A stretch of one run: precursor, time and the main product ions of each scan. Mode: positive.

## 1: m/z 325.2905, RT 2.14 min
[Mz 136.071 Int 628; Mz 147.071 Int 370; Mz 176.049 Int 354; Mz 190.045 Int 333; Mz 219.873 Int 333; Mz 227.879 Int 360; Mz 244.814 Int 328; Mz 254.908 Int 306; Mz 279.090 Int 999; Mz 282.884 Int 344]

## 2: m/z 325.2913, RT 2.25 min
[Mz 119.043 Int 232; Mz 136.070 Int 886; Mz 163.972 Int 232; Mz 196.007 Int 215; Mz 201.041 Int 366; Mz 221.891 Int 218; Mz 244.842 Int 317; Mz 254.167 Int 250; Mz 266.999 Int 218; Mz 279.090 Int 999]

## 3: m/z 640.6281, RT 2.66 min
[Mz 311.309 Int 179; Mz 312.311 Int 97; Mz 329.321 Int 102; Mz 371.311 Int 111; Mz 507.316 Int 212; Mz 508.316 Int 139; Mz 605.422 Int 237; Mz 606.427 Int 224; Mz 607.424 Int 187; Mz 640.631 Int 999]

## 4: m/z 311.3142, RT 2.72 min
[Mz 141.086 Int 779; Mz 154.995 Int 940; Mz 166.985 Int 779; Mz 169.901 Int 999; Mz 170.980 Int 896; Mz 178.105 Int 779; Mz 200.863 Int 779; Mz 231.840 Int 823; Mz 256.256 Int 808; Mz 276.971 Int 808]

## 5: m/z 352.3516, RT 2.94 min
[Mz 127.088 Int 75; Mz 199.182 Int 40; Mz 213.197 Int 53; Mz 227.214 Int 40; Mz 241.229 Int 39; Mz 309.292 Int 74; Mz 311.310 Int 999; Mz 312.312 Int 280; Mz 329.320 Int 623; Mz 330.324 Int 143]

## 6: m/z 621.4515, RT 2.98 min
[Mz 400.787 Int 89; Mz 478.776 Int 99; Mz 507.315 Int 722; Mz 508.314 Int 258; Mz 509.313 Int 99; Mz 587.904 Int 103; Mz 605.428 Int 999; Mz 606.426 Int 530; Mz 607.426 Int 387; Mz 619.259 Int 126]

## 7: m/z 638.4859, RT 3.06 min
[Mz 311.309 Int 734; Mz 312.312 Int 317; Mz 329.319 Int 508; Mz 371.310 Int 355; Mz 507.316 Int 999; Mz 508.320 Int 285; Mz 509.315 Int 323; Mz 605.429 Int 754; Mz 606.430 Int 785; Mz 607.429 Int 326]

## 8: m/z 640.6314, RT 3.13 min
[Mz 311.310 Int 205; Mz 312.312 Int 76; Mz 329.318 Int 91; Mz 507.314 Int 275; Mz 508.318 Int 187; Mz 605.427 Int 555; Mz 606.427 Int 130; Mz 607.421 Int 157; Mz 623.438 Int 95; Mz 640.630 Int 999]

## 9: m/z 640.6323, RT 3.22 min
[Mz 119.028 Int 468; Mz 121.024 Int 373; Mz 169.135 Int 500; Mz 231.207 Int 387; Mz 309.133 Int 508; Mz 311.312 Int 977; Mz 312.312 Int 441; Mz 329.322 Int 999; Mz 387.308 Int 414; Mz 605.424 Int 536]

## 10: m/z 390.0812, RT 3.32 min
[Mz 149.017 Int 999; Mz 171.076 Int 85; Mz 227.042 Int 84; Mz 229.031 Int 138; Mz 245.977 Int 98; Mz 270.842 Int 88; Mz 272.824 Int 98; Mz 307.130 Int 88; Mz 320.195 Int 108; Mz 330.202 Int 111]

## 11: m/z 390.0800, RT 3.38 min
[Mz 141.084 Int 211; Mz 149.017 Int 999; Mz 154.021 Int 258; Mz 172.045 Int 230; Mz 202.066 Int 254; Mz 213.032 Int 407; Mz 217.055 Int 457; Mz 223.027 Int 246; Mz 298.954 Int 223; Mz 308.054 Int 338]

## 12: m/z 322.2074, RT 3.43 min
[Mz 121.056 Int 426; Mz 176.063 Int 433; Mz 177.156 Int 460; Mz 194.955 Int 433; Mz 205.189 Int 426; Mz 267.265 Int 513; Mz 279.090 Int 679; Mz 283.826 Int 546; Mz 285.276 Int 999; Mz 289.213 Int 473]

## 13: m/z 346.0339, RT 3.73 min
[Mz 212.142 Int 187; Mz 258.857 Int 203; Mz 283.003 Int 247; Mz 293.220 Int 256; Mz 301.854 Int 209; Mz 307.257 Int 197; Mz 325.289 Int 999; Mz 326.292 Int 212; Mz 327.080 Int 293; Mz 328.126 Int 362]

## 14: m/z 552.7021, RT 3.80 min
[Mz 268.086 Int 828; Mz 275.058 Int 885; Mz 344.095 Int 842; Mz 355.065 Int 942; Mz 356.776 Int 742; Mz 363.184 Int 771; Mz 371.098 Int 999; Mz 453.154 Int 856; Mz 510.062 Int 913; Mz 534.995 Int 814]

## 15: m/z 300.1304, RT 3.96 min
[Mz 155.076 Int 236; Mz 257.244 Int 999; Mz 265.247 Int 230; Mz 282.120 Int 412; Mz 282.275 Int 216; Mz 283.103 Int 321; Mz 283.124 Int 240; Mz 298.307 Int 201; Mz 298.340 Int 189; Mz 300.135 Int 311]

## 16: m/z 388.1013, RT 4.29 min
[Mz 147.060 Int 317; Mz 149.018 Int 564; Mz 156.132 Int 344; Mz 167.028 Int 999; Mz 241.176 Int 376; Mz 293.079 Int 349; Mz 295.087 Int 559; Mz 323.026 Int 328; Mz 330.202 Int 322; Mz 346.033 Int 500]

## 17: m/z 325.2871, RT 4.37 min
[Mz 200.929 Int 325; Mz 204.079 Int 251; Mz 219.074 Int 307; Mz 245.075 Int 198; Mz 250.109 Int 204; Mz 252.099 Int 999; Mz 255.011 Int 207; Mz 280.093 Int 423; Mz 294.119 Int 219; Mz 325.288 Int 467]

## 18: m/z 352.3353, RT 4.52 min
[Mz 127.087 Int 713; Mz 157.134 Int 845; Mz 170.863 Int 536; Mz 213.062 Int 999; Mz 214.065 Int 610; Mz 230.109 Int 411; Mz 270.178 Int 433; Mz 275.892 Int 536; Mz 304.912 Int 426; Mz 336.188 Int 441]

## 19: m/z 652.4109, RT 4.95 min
[Mz 177.106 Int 999; Mz 187.048 Int 331; Mz 213.154 Int 445; Mz 221.139 Int 371; Mz 282.155 Int 314; Mz 311.310 Int 537; Mz 332.078 Int 320; Mz 453.750 Int 377; Mz 542.927 Int 348; Mz 639.626 Int 605]

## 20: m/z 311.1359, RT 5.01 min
[Mz 120.075 Int 560; Mz 121.079 Int 220; Mz 130.059 Int 312; Mz 136.069 Int 999; Mz 146.054 Int 183; Mz 147.060 Int 100; Mz 205.092 Int 105; Mz 209.092 Int 105; Mz 238.118 Int 510; Mz 239.122 Int 145]

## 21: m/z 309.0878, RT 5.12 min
[Mz 136.070 Int 147; Mz 144.038 Int 122; Mz 146.055 Int 252; Mz 215.077 Int 117; Mz 217.091 Int 999; Mz 233.086 Int 151; Mz 236.056 Int 126; Mz 243.071 Int 182; Mz 245.087 Int 376; Mz 251.080 Int 161]

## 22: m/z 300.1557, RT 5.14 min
[Mz 117.050 Int 251; Mz 144.038 Int 999; Mz 148.929 Int 255; Mz 151.985 Int 271; Mz 152.102 Int 267; Mz 172.856 Int 432; Mz 188.983 Int 263; Mz 193.062 Int 251; Mz 211.054 Int 251; Mz 221.847 Int 267]

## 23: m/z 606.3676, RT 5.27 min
[Mz 205.100 Int 597; Mz 327.199 Int 509; Mz 496.278 Int 515; Mz 554.042 Int 528; Mz 561.306 Int 465; Mz 589.303 Int 999; Mz 589.344 Int 936; Mz 589.844 Int 785; Mz 590.340 Int 603; Mz 597.858 Int 597]

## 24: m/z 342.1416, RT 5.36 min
[Mz 144.075 Int 386; Mz 168.097 Int 351; Mz 188.065 Int 471; Mz 211.056 Int 292; Mz 217.950 Int 270; Mz 296.136 Int 999; Mz 299.995 Int 268; Mz 325.290 Int 970; Mz 326.294 Int 340; Mz 338.243 Int 305]

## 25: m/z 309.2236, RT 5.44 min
[Mz 134.054 Int 670; Mz 137.054 Int 999; Mz 137.089 Int 952; Mz 182.079 Int 717; Mz 187.107 Int 964; Mz 191.041 Int 846; Mz 191.961 Int 729; Mz 200.099 Int 729; Mz 217.961 Int 823; Mz 263.174 Int 893]

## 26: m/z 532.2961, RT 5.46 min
[Mz 133.080 Int 999; Mz 143.100 Int 267; Mz 191.080 Int 271; Mz 205.101 Int 960; Mz 208.068 Int 258; Mz 214.899 Int 258; Mz 240.021 Int 263; Mz 325.976 Int 276; Mz 337.186 Int 301; Mz 462.665 Int 276]

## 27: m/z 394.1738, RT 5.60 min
[Mz 149.018 Int 999; Mz 203.064 Int 666; Mz 226.116 Int 376; Mz 241.056 Int 418; Mz 265.117 Int 309; Mz 272.877 Int 266; Mz 310.115 Int 831; Mz 311.123 Int 317; Mz 338.112 Int 306; Mz 394.176 Int 469]

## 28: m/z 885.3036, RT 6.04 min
[Mz 216.058 Int 151; Mz 261.070 Int 48; Mz 316.078 Int 306; Mz 317.082 Int 167; Mz 370.087 Int 37; Mz 422.119 Int 184; Mz 423.123 Int 48; Mz 454.146 Int 999; Mz 455.149 Int 255; Mz 456.152 Int 47]

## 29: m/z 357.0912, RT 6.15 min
[Mz 187.081 Int 148; Mz 200.052 Int 249; Mz 214.069 Int 388; Mz 215.076 Int 999; Mz 217.092 Int 343; Mz 233.087 Int 387; Mz 243.072 Int 377; Mz 244.079 Int 143; Mz 251.080 Int 375; Mz 263.081 Int 143]

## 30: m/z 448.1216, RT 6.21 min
[Mz 149.019 Int 435; Mz 155.029 Int 971; Mz 155.069 Int 440; Mz 176.063 Int 694; Mz 218.957 Int 502; Mz 221.075 Int 435; Mz 298.069 Int 999; Mz 299.070 Int 677; Mz 316.077 Int 722; Mz 339.961 Int 485]

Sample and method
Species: Aspergillus nidulans
MS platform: impact II
Medium: AF6
Method: Bruker impact II
Strain: FGSC A4
Study: Aspergillus nidulans FGSC A4 in different media
Accession: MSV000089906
